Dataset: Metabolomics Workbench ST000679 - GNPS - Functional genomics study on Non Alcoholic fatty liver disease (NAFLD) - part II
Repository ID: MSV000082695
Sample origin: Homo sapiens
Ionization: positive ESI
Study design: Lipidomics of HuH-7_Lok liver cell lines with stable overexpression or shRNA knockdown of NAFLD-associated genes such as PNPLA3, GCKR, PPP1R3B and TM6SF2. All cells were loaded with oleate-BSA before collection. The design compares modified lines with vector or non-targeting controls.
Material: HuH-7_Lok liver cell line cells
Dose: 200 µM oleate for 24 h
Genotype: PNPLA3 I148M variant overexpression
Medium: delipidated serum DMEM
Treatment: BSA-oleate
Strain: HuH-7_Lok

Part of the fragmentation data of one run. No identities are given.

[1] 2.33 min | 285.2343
#m/e|RelativeIntensity
285.2315|1.00
268.2173|0.19
268.1653|0.22
268.1376|0.03
267.2266|0.06
267.1948|0.08
229.1120|0.05
229.1018|0.27
226.9950|0.10
215.1518|0.05
201.1201|0.35
200.1805|0.05
184.0873|0.07
183.1172|0.16
173.0444|0.13
165.0027|0.10
155.0840|0.04
155.0332|0.39
142.0926|0.17
142.0847|0.11
100.0411|0.15
98.0568|0.08

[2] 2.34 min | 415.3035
#m/e|RelativeIntensity
398.3534|0.01
398.2801|0.02
398.2642|0.03
397.3099|0.03
357.3582|0.04
355.2402|0.09
355.2186|0.19
354.3400|0.05
313.1941|0.03
312.2987|0.02
312.2789|0.10
302.1333|0.01
296.1906|0.03
295.1929|1.00
281.1375|0.02
269.2224|0.02
254.2789|0.03
158.0083|0.01
135.0773|0.03
119.0859|0.15
107.0858|0.01
98.9772|0.02

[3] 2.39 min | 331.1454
#m/e|RelativeIntensity
331.1449|1.00
314.2758|0.04
314.1467|0.11
313.1416|0.02
271.2400|0.03
251.1416|0.11
237.1591|0.03
236.1238|0.07
235.1470|0.69
234.1416|0.03
233.1219|0.02
225.0639|0.09
223.1407|0.07
220.1248|0.62
205.0992|0.11
150.0246|0.05
149.0220|0.07
147.0817|0.03
143.0833|0.03
98.9836|0.03
92.0572|0.03
91.0551|0.06

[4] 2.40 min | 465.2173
#m/e|RelativeIntensity
465.2124|0.28
448.1089|0.04
405.3276|0.04
405.2651|0.08
405.2362|0.12
347.3130|0.04
345.2094|0.63
331.1721|0.09
331.1436|1.00
313.1416|0.15
301.1347|0.07
281.1078|0.09
237.1643|0.16
235.1480|0.98
225.0637|0.09
223.1487|0.17
222.1315|0.04
220.1216|0.31
208.1306|0.06
205.1048|0.04
197.0747|0.10
119.0857|0.06

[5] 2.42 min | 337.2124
#m/e|RelativeIntensity
337.2165|0.75
319.3097|0.01
279.0945|0.03
201.0483|0.01
59.0624|1.00

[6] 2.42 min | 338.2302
#m/e|RelativeIntensity
321.3082|0.06
321.2791|0.03
296.1956|0.08
280.1693|0.05
280.1000|0.11
279.1561|0.15
279.0978|0.05
279.0899|0.08
255.1431|0.11
255.0813|0.04
254.1861|0.05
205.0852|0.06
166.0826|0.04
153.1021|0.05
149.0172|0.08
101.0717|0.04
95.0868|0.04
88.1141|0.04
84.0822|0.06
60.0825|0.38
60.0647|0.19
59.0620|1.00

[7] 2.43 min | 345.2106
#m/e|RelativeIntensity
345.2088|1.00
328.2984|0.03
328.1463|0.06
328.0810|0.67
328.0111|0.03
327.2769|0.03
327.2379|0.05
327.1891|0.04
327.1578|0.03
327.0655|0.04
310.2569|0.03
304.1528|0.05
285.1654|0.26
271.1233|0.04
262.9839|0.09
230.1071|0.04
229.1016|0.05
228.0964|0.04
155.0293|0.03
153.0677|0.05
98.9861|0.06
59.0615|0.03

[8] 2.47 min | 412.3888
#m/e|RelativeIntensity
395.2967|0.36
376.3216|1.00
371.1667|0.12
336.1848|0.08
327.2432|0.14
327.2151|0.06
316.1870|0.03
311.2958|0.16
311.2497|0.08
277.2207|0.10
227.1266|0.05
165.0883|0.08
134.0978|0.02
100.1116|0.07
88.1121|0.04
59.0638|0.51

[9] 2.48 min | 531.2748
#m/e|RelativeIntensity
531.2714|1.00
529.5997|0.01
437.3122|0.01
437.2074|0.01
411.1791|0.05
410.3065|0.03
397.2059|0.04
322.2161|0.01
307.1164|0.05
263.1290|0.06
261.1114|0.02
243.1043|0.01
235.1499|0.02
220.1258|0.01
199.1039|0.01
161.1550|0.01
133.0636|0.09
129.0501|0.01
122.0674|0.01
119.0851|0.33
117.0712|0.01
69.0351|0.01

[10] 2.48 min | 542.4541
#m/e|RelativeIntensity
542.4527|1.00
525.4636|0.02
525.4349|0.05
525.4163|0.05
524.4349|0.01
507.3360|0.01
507.3217|0.01
481.2343|0.01
481.2009|0.05
441.1576|0.01
329.2094|0.14
328.2011|0.12
327.2076|0.06
223.1432|0.01
222.1355|0.02
187.1354|0.01
177.1070|0.01
135.0869|0.01
134.0868|0.03
133.0844|0.05
90.0644|0.01
89.0592|0.01

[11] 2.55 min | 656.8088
#m/e|RelativeIntensity
656.8084|0.24
654.3308|0.11
648.2970|0.03
640.3149|0.13
639.3115|1.00
638.3082|0.04
637.3049|0.71
584.2497|0.03
583.2488|0.39
582.2433|0.10
581.2420|0.22
527.1829|0.09
526.1851|0.04
525.1804|0.05
471.1267|0.01
395.0915|0.01
394.0906|0.02
393.0895|0.02
339.0287|0.01
338.0265|0.01
337.0234|0.03

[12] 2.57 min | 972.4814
#m/e|RelativeIntensity
972.4822|0.27
655.3359|0.05
654.3328|0.43
638.3131|0.15
637.3058|1.00
635.2724|0.01
582.2428|0.02
581.2437|0.20
525.1808|0.03

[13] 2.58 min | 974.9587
#m/e|RelativeIntensity
974.9613|0.59
966.9454|0.01
966.4470|0.04
660.2888|0.07
659.2882|0.69
656.3333|0.01
655.3379|0.03
654.3319|0.20
640.3162|0.03
639.3118|0.06
638.3090|0.15
637.3062|1.00
582.2454|0.02
581.2440|0.15
525.1790|0.02

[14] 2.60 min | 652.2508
#m/e|RelativeIntensity
650.3436|0.02
645.3088|0.06
643.3223|0.05
637.3083|0.14
637.2856|0.02
635.2874|1.00
581.2585|0.05
581.2283|0.04
579.2356|0.02
579.2171|0.10
322.2108|0.02
321.2172|0.04
296.2163|0.02
296.1906|0.05
295.2010|0.03
281.0890|0.02
185.0720|0.03
184.0719|0.10
125.0016|0.01

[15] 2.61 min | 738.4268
#m/e|RelativeIntensity
736.0248|0.02
659.2863|0.03
637.3004|1.00
581.2385|0.30
525.1837|0.07
393.0741|0.02
102.1277|0.59
102.0905|0.10
101.1068|0.03

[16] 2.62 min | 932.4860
#m/e|RelativeIntensity
932.4899|0.10
654.3309|0.42
637.3047|1.00
581.2397|0.12
279.1608|0.02

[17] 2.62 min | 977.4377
#m/e|RelativeIntensity
977.4365|0.92
661.2984|0.02
660.2880|0.07
659.2862|1.00
639.3069|0.02
638.3058|0.03

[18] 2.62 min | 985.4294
#m/e|RelativeIntensity
985.4300|0.75
966.9290|0.06
679.2529|0.04
678.2344|0.02
677.2864|0.04
677.2625|0.01
676.3060|0.05
676.2609|0.10
675.2607|1.00
660.2850|0.09
659.2830|0.95
656.3423|0.04
655.3329|0.88
654.3357|0.48
639.2999|0.07
638.3683|0.02
638.3107|0.79
637.3079|0.56
582.2444|0.04
582.2185|0.02
581.2447|0.06
313.2764|0.02

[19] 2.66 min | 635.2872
#m/e|RelativeIntensity
635.2892|1.00
618.4408|0.07
618.4016|0.04
617.3982|0.21
581.2540|0.06
579.2279|0.03
553.2547|0.14
525.1755|0.01
494.3902|0.62
493.3936|0.04
493.3748|0.02
397.2891|0.02
353.2652|0.07
155.1072|0.02

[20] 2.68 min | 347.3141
#m/e|RelativeIntensity
330.2914|0.06
330.2330|0.09
330.0049|0.31
329.1842|0.12
313.2690|0.23
312.2805|0.12
291.1978|0.08
287.0879|0.06
270.2541|0.08
252.9963|0.18
226.9790|0.15
190.1275|0.09
163.0321|0.06
162.0658|0.06
151.0944|1.00
139.0044|0.06
136.0672|0.04
98.9812|0.13
89.0601|0.22
85.0997|0.03
69.0509|0.04
59.0615|0.09

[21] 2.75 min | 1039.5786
#m/e|RelativeIntensity
1039.5823|0.70
659.2861|1.00
403.2806|0.32

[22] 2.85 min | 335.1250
#m/e|RelativeIntensity
335.1281|1.00
317.1703|0.02
256.9569|0.03
251.1484|0.01
205.0903|0.01
149.0190|0.02
84.0837|0.01
59.0622|0.01

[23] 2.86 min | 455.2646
#m/e|RelativeIntensity
455.2644|0.95
414.2713|0.03
395.2463|0.24
377.2325|0.01
321.2103|1.00

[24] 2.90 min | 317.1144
#m/e|RelativeIntensity
317.1138|1.00
282.2601|0.02
275.1561|0.01
257.0154|0.01
256.9601|0.16
98.9811|0.03
59.0650|0.02

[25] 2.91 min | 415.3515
#m/e|RelativeIntensity
415.3477|0.68
397.3152|0.12
397.2744|0.09
379.2947|0.12
369.3204|0.09
355.1138|0.03
301.1544|0.03
135.0840|0.10
133.0729|0.03
119.0851|1.00
95.0915|0.03
88.1189|0.04
59.0638|0.25

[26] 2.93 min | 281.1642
#m/e|RelativeIntensity
281.1650|0.30
245.2266|0.01
239.1505|0.01
207.0910|0.17
206.0892|0.07
205.0901|0.03
151.0273|1.00
150.0265|0.80
149.0225|0.56
127.0838|0.01
123.0345|0.04
122.0294|0.03
121.0267|0.03
95.0398|0.01
57.0711|0.01

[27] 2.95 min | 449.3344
#m/e|RelativeIntensity
449.3385|1.00
414.3440|0.11
407.1916|0.02
386.3857|0.01
368.3568|0.02
366.1679|0.01
320.1897|0.02
291.1466|0.01
260.1839|0.02
171.1496|0.09
171.0619|0.01
147.1171|0.01
59.0624|0.41

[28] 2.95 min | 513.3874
#m/e|RelativeIntensity
513.3893|1.00
504.8727|0.26
496.3876|0.03
477.2603|0.03
455.2663|0.03
453.3159|0.02
453.2109|0.24
453.1914|0.09
403.2140|0.03
397.2266|0.04
395.2575|0.06
392.7465|0.05
379.2790|0.13
379.1700|0.10
328.1971|0.03
321.2132|0.06
265.1626|0.04
221.1382|0.03
177.1087|0.03
156.9616|0.04
133.0837|0.07
89.0627|0.04

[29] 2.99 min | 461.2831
#m/e|RelativeIntensity
426.3429|0.03
425.3730|0.07
416.2154|0.08
401.2693|0.31
401.2341|0.02
387.2352|0.08
379.2786|1.00
327.2350|0.25
255.1319|0.03
195.1418|0.01
104.9989|0.02
104.9888|0.02
71.0618|0.02
59.0650|0.03
59.0580|0.02

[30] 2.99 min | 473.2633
#m/e|RelativeIntensity
473.2657|1.00
455.3557|0.02
413.2530|0.14
88.1116|0.55
59.0625|0.11

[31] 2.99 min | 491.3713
#m/e|RelativeIntensity
491.3667|1.00
482.8701|0.12
482.8520|0.06
482.8347|0.08
474.3521|0.17
474.3141|0.16
473.1544|0.02
435.1674|0.06
431.2325|0.04
431.2066|0.12
418.2269|0.08
395.2418|0.07
362.2200|0.04
309.1862|0.03
306.1213|0.03
177.1113|0.06
133.0844|0.04
89.0644|0.09
59.0627|0.05

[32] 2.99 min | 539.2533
#m/e|RelativeIntensity
483.2097|0.30
483.1885|0.55
481.2679|0.40
479.2137|0.60
477.2498|0.99
388.2427|0.27
321.2160|0.16
261.1115|0.98
260.1373|0.22
231.0817|0.14
175.0155|0.64
159.0791|1.00
131.0866|0.42
107.0524|0.50
59.0659|0.18

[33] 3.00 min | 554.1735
#m/e|RelativeIntensity
554.1700|0.28
537.4409|0.09
537.1512|0.08
519.1538|0.03
519.1318|0.04
445.1150|0.03
429.0929|0.03
420.1886|0.16
419.1821|0.07
371.1017|1.00
355.0703|0.54
341.0170|0.06
297.0864|0.06
281.0511|0.16
266.9963|0.17
223.0633|0.23
207.0334|0.11

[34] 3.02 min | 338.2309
#m/e|RelativeIntensity
321.2384|0.07
296.9623|0.04
296.1663|0.02
279.0856|0.09
278.9442|0.03
254.1519|0.07
226.2548|0.09
212.1328|0.09
205.0899|0.04
149.0193|0.11
127.0830|0.03
119.0867|0.01
107.0895|0.03
91.0497|0.03
84.0866|0.06
60.0845|0.17
60.0661|0.09
60.0550|0.01
59.0626|1.00

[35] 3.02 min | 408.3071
#m/e|RelativeIntensity
408.3074|1.00
406.2885|0.20
391.3346|0.03
391.2852|0.11
362.3041|0.16
294.1674|0.04
266.1695|0.26
250.1778|0.71
248.1620|0.03
222.1817|0.03
221.1745|0.60
220.1680|0.04
206.1469|0.09
195.1215|0.03
192.1346|0.07
178.1224|0.05
167.0327|0.04
164.1027|0.04
150.0874|0.04
149.0221|0.30
94.0263|0.04
81.0191|0.09

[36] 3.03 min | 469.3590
#m/e|RelativeIntensity
469.3617|1.00
460.8458|0.51
460.8230|0.03
452.3326|0.22
411.2371|0.10
409.2509|0.08
365.2089|0.07
283.1708|0.09
267.1945|0.04
143.1148|0.05
134.0883|0.01
133.0834|0.03
124.0924|0.06
111.0835|0.03
89.0614|0.12
59.0658|0.03
59.0598|0.01

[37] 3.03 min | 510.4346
#m/e|RelativeIntensity
510.4363|1.00
493.4417|0.09
493.4044|0.53
493.3735|0.01
469.3013|0.04
451.2969|0.04
409.2817|0.02
347.2332|0.02
343.3203|0.02
327.2720|0.03
283.1782|0.09
219.1265|0.03
184.0764|0.07
177.1148|0.01
133.0843|0.05
104.1091|0.01
89.0608|0.04
71.0886|0.01

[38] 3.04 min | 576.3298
#m/e|RelativeIntensity
576.3350|0.60
541.3635|0.01
531.2746|1.00
411.1781|0.06
397.2035|0.09
307.1177|0.02
281.1702|0.02
280.1645|0.02
279.1274|0.02
263.1274|0.07
243.1038|0.02
235.1530|0.02
149.0196|0.01
133.0639|0.05
119.0846|0.26
117.0720|0.01

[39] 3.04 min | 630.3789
#m/e|RelativeIntensity
630.3715|1.00
613.4122|0.12
570.1727|0.06
531.2939|0.18
531.2650|0.43
504.9699|0.05
397.2194|0.02
263.1231|0.01
133.0668|0.01
119.0944|0.02
119.0833|0.05
100.1099|0.11

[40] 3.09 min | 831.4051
#m/e|RelativeIntensity
831.3987|0.17
813.5420|0.02
771.3668|0.01
771.1179|0.03
753.2020|0.01
727.1606|0.01
553.2543|1.00
496.3449|0.01
301.1415|0.20
185.0638|0.01

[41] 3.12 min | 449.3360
#m/e|RelativeIntensity
449.3370|1.00
417.3239|0.02
417.1633|0.01
414.3473|0.01
389.3489|0.01
389.2890|0.01
389.2639|0.06
368.3360|0.01
367.2804|0.39
315.2178|0.02
291.1803|0.01
243.0249|0.01
171.1495|0.01
117.0088|0.01
104.9945|0.04
59.0629|0.44

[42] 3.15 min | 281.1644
#m/e|RelativeIntensity
281.1653|0.30
239.1471|0.01
207.0911|0.20
206.0883|0.07
205.0826|0.04
198.0802|0.02
180.0996|0.03
151.0266|1.00
150.0254|0.86
149.0222|0.57
127.0815|0.02
123.0310|0.04
122.0297|0.03
121.0277|0.06
93.0333|0.02
84.0818|0.02
65.0406|0.02

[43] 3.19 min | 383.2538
#m/e|RelativeIntensity
383.2527|0.69
366.3351|0.02
365.3036|0.07
341.2340|0.02
324.2391|0.02
324.2258|0.02
323.2263|1.00
301.1417|0.14
291.2672|0.11
273.2562|0.07
191.1746|0.01
161.1301|0.01
147.1168|0.01
121.0997|0.01
109.1044|0.01
107.0823|0.01
95.0875|0.01

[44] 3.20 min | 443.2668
#m/e|RelativeIntensity
443.2698|0.58
425.3859|0.01
425.2654|0.01
383.2857|0.02
383.2456|0.28
382.2736|0.01
341.2480|0.01
341.2320|0.02
327.2183|0.01
324.2337|0.04
323.2240|1.00
309.2097|0.62

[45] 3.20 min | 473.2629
#m/e|RelativeIntensity
473.2615|1.00
456.3736|0.01
456.2967|0.02
455.3883|0.02
420.2284|0.01
415.2710|0.01
413.2576|0.02
313.2804|0.01
309.2206|0.02
88.1129|0.02
59.0624|0.10

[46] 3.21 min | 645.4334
#m/e|RelativeIntensity
628.4573|0.01
586.3973|0.01
585.4441|0.01
585.3903|0.05
585.2768|0.03
367.2804|0.13
301.1407|1.00
301.0771|0.01
301.0641|0.01
300.1880|0.01
177.0917|0.02

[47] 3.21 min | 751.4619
#m/e|RelativeIntensity
751.4576|1.00
710.5236|0.06
691.5338|0.17
691.5059|0.19
691.4787|0.12
690.4753|0.10
689.4948|0.10
631.4879|0.16
630.4916|0.07
622.3140|0.10
615.4626|0.05
548.1987|0.05
466.2477|0.10
442.1976|0.10
407.2980|0.10
406.3071|0.12
405.2823|0.05
368.2878|0.05
367.2932|0.06
219.1746|0.14
184.0689|0.04
163.1108|0.05

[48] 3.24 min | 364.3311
#m/e|RelativeIntensity
347.3061|0.38
346.3097|0.05
341.2318|0.04
329.2920|0.49
327.2978|0.02
327.2804|0.02
323.2251|1.00
273.2681|0.03
255.2586|0.08
254.2600|0.04
253.2524|0.05
248.1346|0.01
237.2439|0.02
150.0233|0.02
149.0219|0.03
96.0865|0.01
95.0900|0.02
85.1044|0.02
83.0881|0.02
81.0730|0.01
71.0844|0.02
57.0723|0.03

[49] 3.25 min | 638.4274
#m/e|RelativeIntensity
638.4201|1.00
621.3387|0.02
621.2923|0.01
603.0697|0.01
582.2942|0.01
582.2705|0.01
582.2394|0.09
581.2525|0.01
578.2330|0.01
578.1669|0.01
526.1978|0.01
526.1881|0.01
526.1666|0.02
394.0912|0.01
393.0792|0.02
337.0183|0.02
59.0623|0.13

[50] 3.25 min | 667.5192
#m/e|RelativeIntensity
667.5190|1.00
665.3879|0.01
607.4933|0.20
607.4399|0.01
383.2491|0.04
365.2285|0.01
323.2246|0.16
309.2094|0.18

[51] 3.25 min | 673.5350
#m/e|RelativeIntensity
673.5267|0.83
613.5325|0.02
613.4937|0.07
389.2619|0.06
367.2825|0.16
329.2419|1.00
315.2241|0.02

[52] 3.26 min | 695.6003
#m/e|RelativeIntensity
695.5989|0.43
635.5015|0.03
635.3943|0.02
580.5403|0.07
405.2961|0.01
351.3069|1.00
350.2961|0.04
59.0615|0.13

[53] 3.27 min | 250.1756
#m/e|RelativeIntensity
250.1734|1.00
215.1315|0.06
204.1938|0.15
166.1323|0.04
149.0734|0.07
141.0976|0.03
124.0839|0.03

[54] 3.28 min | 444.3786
#m/e|RelativeIntensity
444.3801|1.00
427.3328|0.01
384.2537|0.05
383.2469|0.02
324.2280|0.17
323.2282|0.06
310.2162|0.02
309.2183|0.01
59.0627|0.48

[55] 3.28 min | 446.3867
#m/e|RelativeIntensity
446.3826|1.00
429.3161|0.01
429.2781|0.04
429.2635|0.03
429.2469|0.03
411.3331|0.03
411.2673|0.01
405.3135|0.28
405.2288|0.99
403.9327|0.01
386.0146|0.03
326.2287|0.11
325.2365|0.03
323.2245|0.18
186.1179|0.02
168.1239|0.03
159.1007|0.02
60.0629|0.03
59.0632|0.18

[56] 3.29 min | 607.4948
#m/e|RelativeIntensity
607.4957|0.32
547.2430|0.03
329.2418|0.67
323.2251|0.35
301.1403|1.00

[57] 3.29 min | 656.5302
#m/e|RelativeIntensity
656.5256|1.00
639.5654|0.01
639.5015|0.13
639.3217|0.76
638.3182|0.03
583.3164|0.01
583.2725|0.04
583.2458|0.03
582.2761|0.01
582.2485|0.02
527.1766|0.01
394.0865|0.01
357.3471|0.01
313.3087|0.01
269.2901|0.01
177.1142|0.02
133.0849|0.02
89.0592|0.01

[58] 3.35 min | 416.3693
#m/e|RelativeIntensity
416.3655|0.67
399.3163|0.17
381.2995|1.00
371.3181|0.02
339.2884|0.28
265.2530|0.04
175.0159|0.02
135.1168|0.01
129.0537|0.02
121.1007|0.01
120.0875|0.01
119.0855|0.02
117.0542|0.10
88.1130|0.02

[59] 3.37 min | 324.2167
#m/e|RelativeIntensity
324.2201|1.00
307.0244|0.02
306.1323|0.02
289.1662|0.04
282.2020|0.01
282.1884|0.01
279.1554|0.45
279.0833|0.01
254.1790|0.02
240.1369|0.01
237.1585|0.01
223.1157|0.01
223.1013|0.04
205.0845|0.21
180.1122|0.01
153.0694|0.02
149.0236|0.56
139.0504|0.02
139.0099|0.02
121.0284|0.01
112.0526|0.03
95.0869|0.02

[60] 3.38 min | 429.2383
#m/e|RelativeIntensity
429.2401|1.00
383.3481|0.02
370.1277|0.01
295.1992|0.02
147.0743|0.01
59.0636|0.21

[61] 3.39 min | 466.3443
#m/e|RelativeIntensity
466.3473|1.00
449.3907|0.01
449.1184|0.01
431.3114|0.06
431.0945|0.03
425.3059|0.06
425.1152|0.01
408.3055|0.38
408.2832|0.17
405.2443|0.01
405.2273|0.01
365.2319|0.03
324.2185|0.11
302.1447|0.01
203.1752|0.04
175.1051|0.04
121.0990|0.02
74.0974|0.07
71.0640|0.02
59.0864|0.02
59.0622|0.32

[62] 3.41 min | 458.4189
#m/e|RelativeIntensity
458.4185|1.00
441.3730|0.02
441.3510|0.03
441.3183|0.22
423.3593|0.38
423.3052|0.04
423.2324|0.02
398.2956|0.10
385.2289|0.02
357.2215|0.02
346.9277|0.02
327.2077|0.02
315.1902|0.03
315.1766|0.08
311.2662|0.02
286.1798|0.03
247.1930|0.03
227.1395|0.02
153.0160|0.02
133.0928|0.04
88.1123|0.75
59.0639|0.04

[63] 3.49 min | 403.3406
#m/e|RelativeIntensity
403.3375|0.38
386.3515|0.03
386.1611|0.03
385.3284|1.00
320.1712|0.03
191.1508|0.02
139.0028|0.01
133.1052|0.02
125.1069|0.02
101.0569|0.03
97.1009|0.01
95.0855|0.01
59.0645|0.05
